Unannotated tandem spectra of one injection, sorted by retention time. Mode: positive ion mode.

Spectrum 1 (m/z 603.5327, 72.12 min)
Dominant (30-100%):
603.5330; 95.0850; 265.2519; 135.1165; 121.1008
Intermediate (5-30%):
109.1008; 97.1006; 149.1321; 247.2415; 123.1165; 111.1164; 107.0851; 93.0694; 163.1477; 137.1322; 165.1634
Minor (0-5%):
266.2552; 153.1269; 139.1113; 111.0801; 177.1634; 339.2888

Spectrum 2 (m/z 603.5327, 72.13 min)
Dominant (30-100%):
265.2455; 339.2846
Intermediate (5-30%):
247.2402; 321.2750; 529.5115; 135.1070; 149.1396; 547.5715
Minor (0-5%):
585.5984; 163.1469; 165.1755; 151.1496; 265.9127; 237.2124; 323.3108; 293.2527; 177.1420; 511.5587; 191.2160; 303.3589; 137.1201

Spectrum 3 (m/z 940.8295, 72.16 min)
Dominant (30-100%):
923.8678; 641.6125
Intermediate (5-30%):
603.5822; 639.6077; 591.6079; 905.9218; 627.5989; 617.6316; 647.6715; 589.6675; 667.6312; 653.5836; 655.6406
Minor (0-5%):
643.6148; 615.5923; 669.6591; 649.6794; 922.1846

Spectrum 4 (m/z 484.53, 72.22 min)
Dominant (30-100%):
358.3938; 357.3907; 329.3595; 330.3629
Intermediate (5-30%):
328.3553; 356.3873; 339.3812; 340.3843
Minor (0-5%):
396.4509; 315.1107; 338.3738; 101.8494; 95.9139; 387.1712; 282.9830; 96.0904; 105.9507; 288.9781; 331.0805

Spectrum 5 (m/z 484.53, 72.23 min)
Dominant (30-100%):
330.3826; 358.4113
Minor (0-5%):
339.3630; 359.0286

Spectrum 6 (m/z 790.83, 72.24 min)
Dominant (30-100%):
755.8103
Intermediate (5-30%):
773.8389; 605.5568; 737.7966; 772.9693
Minor (0-5%):
716.8713

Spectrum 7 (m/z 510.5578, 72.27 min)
Dominant (30-100%):
272.2939
Intermediate (5-30%):
356.3876; 510.5588; 338.3769; 300.3251; 340.3927; 282.3146

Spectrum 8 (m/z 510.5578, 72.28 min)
Dominant (30-100%):
272.3271
Intermediate (5-30%):
356.4333; 300.3568; 339.4207
Minor (0-5%):
282.3457

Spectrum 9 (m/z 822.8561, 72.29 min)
Dominant (30-100%):
549.6019; 804.9022; 551.5894; 577.5977; 523.5334; 757.8818; 770.0312
Intermediate (5-30%):
805.9462; 650.8673; 788.0344; 752.0003; 740.0160; 734.9569; 716.0654; 184.1309; 521.7453; 537.6442; 495.5070; 697.9830; 535.3448; 563.6155; 718.0075

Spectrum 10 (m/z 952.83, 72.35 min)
Dominant (30-100%):
605.5480; 935.7886
Intermediate (5-30%):
633.6162; 651.5627; 653.5710; 629.5497; 631.6161; 603.6011; 679.5591
Minor (0-5%):
313.2492; 625.5400; 917.8590; 597.5050; 341.3222; 607.5676; 627.6158; 285.2041

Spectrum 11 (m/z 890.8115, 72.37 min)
Dominant (30-100%):
591.6105; 577.6163
Intermediate (5-30%):
603.6143; 617.6161; 873.8328; 563.5914; 605.6271; 631.6153; 619.6233; 589.6935
Minor (0-5%):
535.5479

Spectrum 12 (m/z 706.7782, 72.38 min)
Dominant (30-100%):
689.7782
Intermediate (5-30%):
688.7307; 356.4417; 342.3970
Minor (0-5%):
328.4009; 381.4298; 184.0583; 671.7634; 382.4225; 380.3805; 183.1546

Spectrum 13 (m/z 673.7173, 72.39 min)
Dominant (30-100%):
655.7083
Intermediate (5-30%):
644.7425; 547.5554; 589.7162; 435.4258; 646.8644; 151.1033; 533.5995; 561.5499; 421.4319; 603.5933; 463.5178; 477.5090; 193.1632; 393.3920; 491.5746; 505.5430; 449.5411; 407.4595; 575.5820; 337.3227; 379.3665

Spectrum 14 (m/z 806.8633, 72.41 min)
Dominant (30-100%):
789.9012; 771.8768; 789.0990
Intermediate (5-30%):
753.8339; 731.7651; 788.1794; 608.7150; 770.9190
Minor (0-5%):
535.5056; 640.8577; 727.9036; 743.9450; 730.6752; 748.8538; 217.2015; 751.7911

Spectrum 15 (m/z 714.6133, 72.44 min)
Dominant (30-100%):
123.1165; 109.1012; 369.3500; 97.1004; 95.0851
Intermediate (5-30%):
149.1333; 657.4393; 96.0802; 700.2315; 137.1335; 336.2387; 677.3260; 489.9084; 94.0715; 232.7643; 275.7839; 164.8448; 286.3438

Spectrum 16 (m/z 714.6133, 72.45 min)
Dominant (30-100%):
369.3333
Intermediate (5-30%):
697.6586; 696.9110

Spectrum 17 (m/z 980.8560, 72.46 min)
Dominant (30-100%):
963.8748; 681.6082
Intermediate (5-30%):
631.6254; 653.5842; 603.5728; 945.8559; 629.5815; 655.5945
Minor (0-5%):
634.6556; 635.6387; 683.6141; 601.5628; 657.6243; 707.6245; 627.5898

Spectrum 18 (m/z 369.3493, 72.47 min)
Dominant (30-100%):
369.3505
Intermediate (5-30%):
147.1163; 161.1319; 135.1164; 109.1007; 175.1475; 243.2097; 149.1319; 259.2412; 215.1786; 95.0849; 189.1633; 123.1164; 203.1786; 257.2253; 287.2722; 121.1006; 233.2255
Minor (0-5%):
163.1477; 229.1943; 133.1007; 273.2565

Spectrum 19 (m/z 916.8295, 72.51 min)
Dominant (30-100%):
617.5829; 603.5775; 899.8840
Intermediate (5-30%):
631.6117; 589.5628; 591.5472; 643.5907; 645.5914; 615.6558; 577.5599
Minor (0-5%):
629.6120; 619.5633; 881.8524; 899.1860; 605.6701; 561.5779

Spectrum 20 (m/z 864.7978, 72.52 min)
Dominant (30-100%):
565.5437; 591.6003; 577.5630; 563.5667
Intermediate (5-30%):
579.5872; 605.6069; 551.5577; 593.6057; 847.8906; 537.5374; 619.6451
Minor (0-5%):
549.5298; 847.1801; 592.2109; 509.5667

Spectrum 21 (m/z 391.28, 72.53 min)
Dominant (30-100%):
148.9810; 279.1091; 113.1044
Intermediate (5-30%):
167.0544; 260.9974; 71.0133
Minor (0-5%):
373.3419

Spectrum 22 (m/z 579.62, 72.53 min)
Dominant (30-100%):
579.6257
Intermediate (5-30%):
296.3306; 324.3621; 562.6282; 282.3151; 268.2994
Minor (0-5%):
254.2838; 310.3462; 352.3932; 560.6116; 283.3184; 297.3339; 300.3253

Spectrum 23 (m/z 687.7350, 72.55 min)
Dominant (30-100%):
669.7758
Intermediate (5-30%):
603.7463; 463.4847; 631.6872; 589.6686; 547.5781; 617.7114; 505.5144; 561.6471; 519.5544; 449.4286; 393.4546; 575.7147; 533.6931; 379.4131; 337.3438; 407.3982; 165.1742; 365.4116; 660.8482; 309.2562; 323.3502

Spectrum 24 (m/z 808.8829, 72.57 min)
Dominant (30-100%):
790.9446
Intermediate (5-30%):
773.9199; 773.0129; 791.9235
Minor (0-5%):
753.7932; 535.5867

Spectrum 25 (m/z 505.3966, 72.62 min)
Dominant (30-100%):
487.5007
Intermediate (5-30%):
151.1865; 488.3232; 449.3133; 283.1303; 193.2317; 309.3729; 447.3780; 153.1945; 109.0923; 417.7518; 197.8531; 139.1263; 463.2890; 489.2465; 421.2367; 165.1998; 431.5200; 461.3615; 375.3811; 299.1968
Minor (0-5%):
460.3458

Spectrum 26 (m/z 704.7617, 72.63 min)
Dominant (30-100%):
687.7499; 340.3660; 686.7924; 284.2577
Intermediate (5-30%):
380.3709; 669.8450; 326.4069; 668.7002
Minor (0-5%):
184.0661; 320.3795; 674.7867; 435.5096; 685.9230; 338.4194; 563.6835; 673.8490; 606.7549; 646.6238; 354.1590; 689.8230; 644.7357; 284.9429

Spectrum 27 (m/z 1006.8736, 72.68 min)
Dominant (30-100%):
989.9192
Intermediate (5-30%):
707.6859; 659.6745; 679.6446; 657.6818; 655.6450; 603.6096; 631.6587; 651.6335; 971.9566
Minor (0-5%):
683.6768; 653.6246; 733.6870; 705.6635; 685.6975; 681.6639; 627.6170; 629.6162

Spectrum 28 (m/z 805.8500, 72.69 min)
Dominant (30-100%):
788.9210; 770.8910; 788.1048
Intermediate (5-30%):
787.0113
Minor (0-5%):
325.3384; 311.3749; 752.9977; 227.2477; 297.3049; 269.3231; 508.5308; 241.2424; 284.3345; 494.5678; 283.3231; 184.1513; 255.2276; 367.4034; 381.4284; 564.6628; 424.4952; 521.5425

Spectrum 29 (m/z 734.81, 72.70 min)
Dominant (30-100%):
734.8078; 184.0726; 646.7197
Intermediate (5-30%):
650.7145; 422.4702; 716.8157; 478.5332; 506.5631; 632.7041; 352.3907; 300.3244; 124.9992; 97.1004
Minor (0-5%):
111.1165; 536.6136; 534.5955; 356.3843; 338.3779; 717.7944; 125.1320; 450.5027

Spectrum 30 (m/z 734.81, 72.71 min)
Dominant (30-100%):
717.8054; 716.9503
Intermediate (5-30%):
184.0799; 715.9199; 536.6423
Minor (0-5%):
370.3488; 300.2824; 646.7463; 650.8040; 169.1952

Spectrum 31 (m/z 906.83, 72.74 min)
Dominant (30-100%):
607.5709; 606.6494; 605.6437; 578.5675; 889.8903; 604.6289; 579.5422; 633.6120
Intermediate (5-30%):
632.6423; 577.5620; 661.6215; 603.6457; 889.2150; 660.6487; 635.6179; 631.6508; 550.5073; 634.6283
Minor (0-5%):
551.5101; 549.5173; 871.9239

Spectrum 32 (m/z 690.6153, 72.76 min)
Dominant (30-100%):
369.3705
Intermediate (5-30%):
673.6993; 672.8315; 661.8713; 662.8754
Minor (0-5%):
536.6266; 422.4944; 658.7964; 354.3933; 655.7921; 436.7184; 644.7991; 671.8515; 632.8132; 646.9636; 424.5146; 654.9139

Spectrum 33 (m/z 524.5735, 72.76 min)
Dominant (30-100%):
282.3145
Intermediate (5-30%):
524.5745; 436.4859; 286.3090
Minor (0-5%):
300.3249; 268.2991; 352.3925

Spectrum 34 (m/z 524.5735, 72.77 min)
Dominant (30-100%):
282.3526; 436.5223
Intermediate (5-30%):
286.3177; 300.3609
Minor (0-5%):
352.4229; 454.5420; 394.4488; 272.2925; 310.3512; 354.4215

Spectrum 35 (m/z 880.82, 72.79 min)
Dominant (30-100%):
579.6024; 607.6204; 578.6388; 581.5525; 580.5839; 606.6615
Intermediate (5-30%):
577.6445; 863.9051; 605.6625; 551.5438; 552.5776; 553.6306; 635.7244
Minor (0-5%):
634.7214; 863.0165; 524.6223; 525.5204; 608.5234; 523.6346

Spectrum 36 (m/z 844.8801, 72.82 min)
Dominant (30-100%):
827.9103; 829.0177
Intermediate (5-30%):
809.9279; 810.9677; 537.6540; 789.9219; 561.5931; 785.9391; 660.6743
Minor (0-5%):
814.0137; 812.0229; 184.0775; 791.9344; 577.7072; 576.7701; 690.8160; 257.1565; 769.9052; 792.9702; 788.9832; 817.9988; 547.7435

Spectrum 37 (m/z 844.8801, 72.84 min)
Dominant (30-100%):
827.9657; 826.9702
Intermediate (5-30%):
536.7220; 809.9934; 788.9207; 659.6379; 576.5925; 812.9716; 808.9590; 184.0426; 798.9781; 791.9703
Minor (0-5%):
560.4486; 784.9050; 588.6179; 816.9946; 701.9102; 787.0294; 534.4866; 759.7031; 548.5948; 520.5999

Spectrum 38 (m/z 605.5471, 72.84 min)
Dominant (30-100%):
605.5483; 95.0850; 109.1007
Intermediate (5-30%):
97.1006; 135.1164; 121.1007; 123.1165; 265.2517; 111.1164; 149.1320; 137.1321; 247.2415; 93.0694; 267.2675; 107.0851
Minor (0-5%):
163.1478; 165.1631; 293.2835; 239.2360; 351.3806; 125.1320; 153.1267

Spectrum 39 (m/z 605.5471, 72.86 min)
Dominant (30-100%):
265.2256; 267.2526; 293.2783; 321.3230; 350.4083
Intermediate (5-30%):
341.3294; 247.2268; 294.3314; 531.5500; 266.2769; 587.6299; 239.2568; 351.3821; 349.3281; 135.1080; 151.1440; 149.1467; 137.1594; 322.3780; 313.2287; 249.3156; 165.2076

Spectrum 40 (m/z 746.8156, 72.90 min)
Dominant (30-100%):
728.8550; 729.8225; 648.7479; 605.6993; 711.8569
Intermediate (5-30%):
184.0364; 690.8591; 662.7663; 688.8156; 704.8876; 710.8417; 728.1729; 712.8466; 714.9090; 193.2469; 620.7267

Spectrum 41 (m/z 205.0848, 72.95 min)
Dominant (30-100%):
131.1116; 164.8186

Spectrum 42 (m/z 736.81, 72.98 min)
Dominant (30-100%):
719.8171
Intermediate (5-30%):
718.6338; 356.4341; 680.8957
Minor (0-5%):
372.3817; 371.4148; 582.7359

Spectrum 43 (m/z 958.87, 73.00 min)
Dominant (30-100%):
941.9547
Intermediate (5-30%):
940.9536; 659.6547; 658.6819; 657.6880; 606.6545; 923.9562; 656.6591; 607.6290; 631.6486; 630.6360; 605.6544; 685.6837; 684.6952; 578.6075; 633.6592; 629.6532; 632.6688; 661.6746; 660.6596; 579.5687; 655.6424

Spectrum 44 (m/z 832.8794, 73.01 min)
Dominant (30-100%):
184.0727
Minor (0-5%):
548.5739; 267.2677; 124.9990

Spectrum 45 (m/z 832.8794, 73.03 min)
Dominant (30-100%):
797.8704
Intermediate (5-30%):
815.8981; 814.9105; 779.8623; 184.0289; 797.0359
Minor (0-5%):
758.8790; 548.5779

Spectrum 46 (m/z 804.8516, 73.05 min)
Dominant (30-100%):
787.9422
Intermediate (5-30%):
769.9127; 787.0453
Minor (0-5%):
751.8823

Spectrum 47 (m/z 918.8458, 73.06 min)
Dominant (30-100%):
619.5853; 591.5727; 605.5800; 617.6076; 901.9012; 645.6086
Intermediate (5-30%):
631.6137; 659.6356; 633.6240; 563.5190; 577.5594; 603.6252; 647.6276; 901.2798
Minor (0-5%):
673.6340; 883.7910; 593.5701; 549.5430; 900.1443

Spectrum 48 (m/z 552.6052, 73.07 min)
Dominant (30-100%):
534.6340; 272.3070; 296.3306; 535.6321; 496.5785
Intermediate (5-30%):
282.3404; 478.6646; 300.3696

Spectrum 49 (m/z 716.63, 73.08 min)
Dominant (30-100%):
369.3317; 698.8039
Intermediate (5-30%):
476.5487; 434.4921; 697.8397; 699.6555; 392.4198; 686.8293; 308.3794; 590.6107; 632.7766; 562.6141; 518.6075; 576.7375; 520.6917; 519.5499; 604.7333; 688.8939; 393.3674; 618.7070; 505.5224; 421.6898

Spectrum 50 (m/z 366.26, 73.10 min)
Dominant (30-100%):
309.1110; 349.3418; 339.2651; 311.2951
Intermediate (5-30%):
254.2743; 320.1161; 255.2496; 321.3643; 340.1823; 295.1938; 310.1535; 158.1177; 213.2511; 164.1942; 268.1558; 139.9777; 350.2491; 234.1498; 240.1819; 256.2343; 220.2486; 165.1756

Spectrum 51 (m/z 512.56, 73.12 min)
Dominant (30-100%):
358.3938; 357.3906
Intermediate (5-30%):
356.3875
Minor (0-5%):
340.3855; 339.3807

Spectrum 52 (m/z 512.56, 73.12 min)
Dominant (30-100%):
358.4372; 357.4971
Intermediate (5-30%):
356.5396

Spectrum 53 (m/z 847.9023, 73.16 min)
Dominant (30-100%):
831.8842; 813.8045; 830.9114; 549.5257
Intermediate (5-30%):
575.5102; 577.5710; 795.8936; 773.8323; 551.5213; 603.5167
Minor (0-5%):
772.7737; 792.8626; 793.7481; 785.9254; 816.9302; 550.7970; 769.8508; 812.1715; 751.9989; 217.0174; 521.6537; 548.9019

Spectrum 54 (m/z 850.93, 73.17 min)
Dominant (30-100%):
832.8930
Intermediate (5-30%):
577.5333; 815.8776; 551.5239; 814.9396; 833.8337
Minor (0-5%):
579.4924; 605.5839; 795.7527

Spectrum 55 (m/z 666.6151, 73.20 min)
Dominant (30-100%):
272.2940; 300.3253; 576.6411; 356.3889
Intermediate (5-30%):
353.3968; 647.7283; 352.3919; 282.3145; 357.3907; 310.3435; 115.0747; 358.3902; 648.7280; 173.8516; 329.3662; 233.0958; 594.7091; 214.1771; 658.2621; 539.8794; 552.4880; 322.9833

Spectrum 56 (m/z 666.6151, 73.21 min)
Dominant (30-100%):
369.3374
Intermediate (5-30%):
576.6693; 272.3062; 648.7850; 649.6511; 647.8782; 300.3060; 610.5013
Minor (0-5%):
609.4775; 369.9437; 352.3993; 357.4054; 338.3080

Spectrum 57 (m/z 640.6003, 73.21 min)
Dominant (30-100%):
621.6999; 622.6971; 353.3953; 326.3687; 354.3997; 303.1856; 591.1298; 403.1956
Intermediate (5-30%):
246.8020

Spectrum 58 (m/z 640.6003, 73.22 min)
Dominant (30-100%):
621.6674; 622.7105
Intermediate (5-30%):
401.4286; 623.5786; 402.4758; 624.3156; 267.2166; 369.3271; 354.3421; 619.7538; 340.0992

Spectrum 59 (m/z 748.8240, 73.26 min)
Dominant (30-100%):
731.7881; 748.8242
Intermediate (5-30%):
730.6967; 342.3846; 356.4245; 370.3738
Minor (0-5%):
300.3647; 713.8234; 364.2501; 184.0492

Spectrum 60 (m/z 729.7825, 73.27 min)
Dominant (30-100%):
711.7948
Intermediate (5-30%):
589.6436; 645.7051; 631.6972; 603.6635; 673.6991; 477.4786; 463.4847; 659.7886; 561.6041; 533.6381; 505.5422; 519.5925; 575.6491; 547.5334; 435.4572; 617.7993; 491.5889; 393.4215; 407.4044; 421.4843; 365.4427

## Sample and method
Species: Homo sapiens
Acquired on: LTQ Orbitrap Velos
Preparation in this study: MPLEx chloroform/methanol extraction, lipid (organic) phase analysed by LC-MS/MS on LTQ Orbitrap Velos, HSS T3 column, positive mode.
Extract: MPLEx chloroform phase (lipids)
Material: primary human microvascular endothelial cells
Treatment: mock infection
Time: 24 h
Method: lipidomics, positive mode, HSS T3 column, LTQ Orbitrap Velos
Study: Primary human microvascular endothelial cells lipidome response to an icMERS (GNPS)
